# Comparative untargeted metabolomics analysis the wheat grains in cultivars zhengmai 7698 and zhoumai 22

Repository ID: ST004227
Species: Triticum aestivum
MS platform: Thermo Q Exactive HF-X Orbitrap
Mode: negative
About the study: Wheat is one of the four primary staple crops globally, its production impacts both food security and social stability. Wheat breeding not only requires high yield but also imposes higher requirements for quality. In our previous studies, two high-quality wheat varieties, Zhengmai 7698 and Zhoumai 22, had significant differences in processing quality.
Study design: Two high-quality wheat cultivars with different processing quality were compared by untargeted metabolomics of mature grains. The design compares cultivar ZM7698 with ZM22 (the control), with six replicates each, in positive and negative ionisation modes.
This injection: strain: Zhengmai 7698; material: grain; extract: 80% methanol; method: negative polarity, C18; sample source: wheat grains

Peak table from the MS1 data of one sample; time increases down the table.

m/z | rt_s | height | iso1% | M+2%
163.0009 | 316 | 1.3e6 | - | -
305.0703 | 316 | 6.5e6 | 15 | -
489.1619 | 316 | 5.3e6 | 20 | -
293.1006 | 316 | 3.4e6 | - | -
555.1730 | 316 | 2.4e6 | - | -
449.1457 | 316 | 2.3e6 | - | -
301.1295 | 316 | 2.1e6 | - | -
679.2106 | 316 | 2.0e6 | - | -
249.0406 | 316 | 1.9e6 | - | -
315.1453 | 316 | 1.8e6 | - | -
222.9832 | 316 | 1.5e6 | - | -
585.1821 | 316 | 1.4e6 | - | -
405.1019 | 316 | 1.4e6 | - | -
345.1179 | 316 | 1.3e6 | - | -
459.1115 | 316 | 1.1e6 | - | -
190.0499 | 316 | 1.1e6 | - | -
524.2001 | 316 | 1.1e6 | - | -
452.2199 | 317 | 2.8e6 | - | -
525.1618 | 317 | 1.9e6 | - | -
333.1570 | 317 | 1.8e6 | - | -
789.2129 | 317 | 1.7e6 | - | -
171.0656 | 317 | 1.6e6 | - | -
591.2664 | 317 | 1.5e6 | - | -
327.0522 | 317 | 1.3e6 | - | -
167.0315 | 317 | 1.3e6 | - | -
419.1563 | 317 | 1.0e6 | - | -
265.0719 | 318 | 4.0e6 | - | -
400.1250 | 318 | 2.0e6 | - | -
166.9954 | 318 | 1.5e6 | - | -
755.1816 | 318 | 1.5e6 | - | -
514.1835 | 318 | 1.2e6 | - | -
303.1458 | 318 | 3.7e6 | - | -
182.0454 | 318 | 2.5e6 | - | -
250.0334 | 318 | 2.2e6 | - | -
123.0315 | 318 | 2.0e6 | - | -
901.2417 | 318 | 1.2e6 | - | -
495.1182 | 319 | 2.3e6 | - | -
152.0107 | 319 | 2.1e6 | - | -
319.1766 | 319 | 2.1e6 | - | -
239.0559 | 319 | 1.6e6 | - | -
523.1653 | 319 | 1.6e6 | - | -
621.1004 | 319 | 1.5e6 | - | -
272.0156 | 319 | 1.3e6 | - | -
204.0274 | 319 | 1.2e6 | - | -
743.1833 | 319 | 1.1e6 | - | -
165.0550 | 319 | 5.3e6 | - | -
244.0286 | 319 | 4.5e6 | - | -
117.0547 | 319 | 4.3e6 | - | -
699.1166 | 319 | 4.2e6 | 33 | -
485.2038 | 319 | 4.1e6 | 25 | -
167.0346 | 319 | 3.9e6 | - | -
337.0908 | 319 | 3.5e6 | - | -
325.0952 | 319 | 2.8e6 | - | -
623.1629 | 319 | 2.6e6 | 28 | -
585.1231 | 319 | 2.6e6 | 34 | -
207.1023 | 319 | 2.6e6 | - | -
289.1660 | 319 | 1.9e6 | - | -
118.9915 | 319 | 1.8e6 | - | -
307.0862 | 319 | 1.7e6 | - | -
201.0765 | 319 | 1.7e6 | - | -
177.0915 | 319 | 1.6e6 | - | -
713.1736 | 320 | 5.2e6 | 29 | -
277.1229 | 320 | 3.9e6 | - | -
633.2047 | 320 | 3.5e6 | 28 | -
135.0442 | 320 | 3.4e6 | - | -
364.1615 | 320 | 2.9e6 | - | -
232.0826 | 320 | 2.4e6 | - | -
285.1347 | 320 | 1.5e6 | - | -
225.1131 | 320 | 1.5e6 | - | -
369.1205 | 320 | 1.2e6 | - | -
275.1042 | 320 | 1.1e6 | - | -
151.0756 | 320 | 1.1e6 | - | -
363.1205 | 320 | 1.0e6 | - | -
721.0978 | 320 | 1.0e6 | - | -
271.1189 | 320 | 1.0e6 | - | -
389.1822 | 321 | 2.9e6 | - | -
162.9817 | 321 | 2.2e6 | - | -
413.1092 | 321 | 2.1e6 | - | -
837.1865 | 321 | 1.8e6 | - | -
450.1023 | 321 | 1.7e6 | - | -
639.1936 | 321 | 1.7e6 | - | -
553.1560 | 321 | 1.3e6 | - | -
887.2849 | 321 | 1.3e6 | - | -
435.0919 | 321 | 1.1e6 | - | -
507.1519 | 321 | 1.0e6 | - | -
161.0812 | 321 | 6.2e6 | - | -
367.1038 | 321 | 3.0e6 | - | -
300.1091 | 321 | 2.1e6 | - | -
272.0237 | 321 | 1.8e6 | - | -
199.0021 | 321 | 1.4e6 | - | -
346.1142 | 321 | 1.4e6 | - | -
231.1237 | 321 | 1.3e6 | - | -
502.1575 | 321 | 1.3e6 | - | -
261.0883 | 321 | 1.2e6 | - | -
119.0491 | 321 | 1.2e6 | - | -
381.1408 | 322 | 6.2e6 | 18 | -
177.0189 | 322 | 6.0e6 | - | -
195.0659 | 322 | 4.9e6 | - | -
857.2738 | 322 | 2.9e6 | 39 | -
387.1304 | 322 | 2.6e6 | - | -
191.1073 | 322 | 2.4e6 | - | -
196.9836 | 322 | 1.9e6 | - | -
259.1301 | 322 | 1.9e6 | - | -
539.1765 | 322 | 1.4e6 | - | -
605.1726 | 322 | 1.3e6 | - | -
240.9743 | 322 | 1.3e6 | - | -
150.0314 | 322 | 1.1e6 | - | -
425.0889 | 322 | 1.1e6 | - | -
466.2353 | 322 | 1.1e6 | - | -
545.1307 | 322 | 5.5e6 | 28 | -
209.0036 | 322 | 5.0e6 | - | -
168.0421 | 322 | 4.7e6 | - | -
225.0767 | 322 | 3.4e6 | - | -
485.1792 | 322 | 3.3e6 | - | -
342.1201 | 322 | 3.3e6 | - | -
179.0347 | 322 | 3.2e6 | - | -
183.0657 | 322 | 2.9e6 | - | -
611.1989 | 322 | 2.5e6 | 31 | -
343.0853 | 322 | 2.2e6 | - | -
519.2089 | 322 | 2.1e6 | - | -
455.1179 | 322 | 2.0e6 | - | -
148.0759 | 322 | 1.9e6 | - | -
581.1880 | 322 | 1.9e6 | - | -
321.0958 | 322 | 1.8e6 | - | -
267.0875 | 322 | 1.8e6 | - | -
807.1769 | 322 | 1.5e6 | - | -
499.1079 | 322 | 1.5e6 | - | -
577.2152 | 322 | 1.4e6 | - | -
251.0544 | 322 | 1.4e6 | - | -
609.1826 | 322 | 1.1e6 | - | -
253.1083 | 323 | 6.8e6 | 14 | -
281.0668 | 323 | 3.0e6 | - | -
354.1074 | 323 | 1.9e6 | - | -
216.9929 | 323 | 1.8e6 | - | -
329.1397 | 323 | 1.8e6 | - | -
457.1360 | 323 | 1.5e6 | - | -
575.1991 | 323 | 1.3e6 | - | -
332.1255 | 324 | 5.7e6 | 17 | -
581.2247 | 324 | 5.5e6 | 30 | -
459.1511 | 324 | 4.0e6 | - | -
603.1706 | 324 | 3.6e6 | 34 | -
484.1831 | 324 | 2.2e6 | - | -
530.1884 | 324 | 1.3e6 | - | -
322.0930 | 324 | 1.3e6 | - | -
139.0391 | 324 | 1.2e6 | - | -
417.1781 | 324 | 3.4e6 | - | -
145.0072 | 324 | 1.8e6 | - | -
134.0363 | 324 | 1.2e6 | - | -
485.0898 | 324 | 1.1e6 | - | -
345.1174 | 325 | 3.4e6 | - | -
539.1413 | 325 | 2.5e6 | - | -
633.1803 | 325 | 2.4e6 | - | -
459.1110 | 325 | 2.4e6 | - | -
359.1142 | 325 | 2.2e6 | - | -
547.2403 | 325 | 2.1e6 | - | -
259.1189 | 325 | 1.8e6 | - | -
419.1352 | 325 | 1.8e6 | - | -
521.1675 | 325 | 1.7e6 | - | -
257.1031 | 325 | 1.4e6 | - | -
183.0068 | 325 | 1.2e6 | - | -
601.1168 | 325 | 1.2e6 | - | -
381.0941 | 325 | 1.1e6 | - | -
425.1847 | 325 | 1.1e6 | - | -
359.1501 | 325 | 1.1e6 | - | -
669.2609 | 325 | 1.0e6 | - | -
211.0245 | 325 | 7.9e6 | - | -
295.0835 | 325 | 2.3e6 | - | -
185.0814 | 325 | 1.8e6 | - | -
531.2454 | 325 | 1.4e6 | - | -
421.1633 | 325 | 1.4e6 | - | -
579.1727 | 325 | 1.2e6 | - | -
1225.3836 | 325 | 1.2e6 | - | -
577.2505 | 325 | 1.1e6 | - | -
235.0610 | 325 | 1.0e6 | - | -
194.9880 | 326 | 6.7e6 | - | -
389.1246 | 326 | 6.7e6 | 23 | -
208.9838 | 326 | 3.8e6 | - | -
607.1677 | 326 | 3.7e6 | 30 | -
233.0039 | 326 | 3.6e6 | - | -
297.1344 | 326 | 2.2e6 | - | -
206.0819 | 326 | 2.1e6 | - | -
409.1722 | 326 | 1.9e6 | - | -
357.1555 | 326 | 1.4e6 | - | -
639.2495 | 326 | 1.3e6 | - | -
691.1894 | 326 | 4.4e6 | 35 | -
429.0994 | 326 | 3.4e6 | - | -
385.1870 | 326 | 2.9e6 | - | -
595.2040 | 326 | 2.8e6 | 33 | -
131.0703 | 326 | 2.7e6 | - | -
186.9819 | 326 | 2.3e6 | - | -
615.2087 | 326 | 1.9e6 | - | -
272.9806 | 326 | 1.6e6 | - | -
799.2313 | 326 | 1.6e6 | - | -
609.2393 | 326 | 1.4e6 | - | -
501.1616 | 326 | 1.3e6 | - | -
387.0946 | 326 | 1.2e6 | - | -
753.2260 | 326 | 1.2e6 | - | -
127.0391 | 326 | 1.1e6 | - | -
351.0834 | 326 | 1.1e6 | - | -
497.0878 | 326 | 1.0e6 | - | -
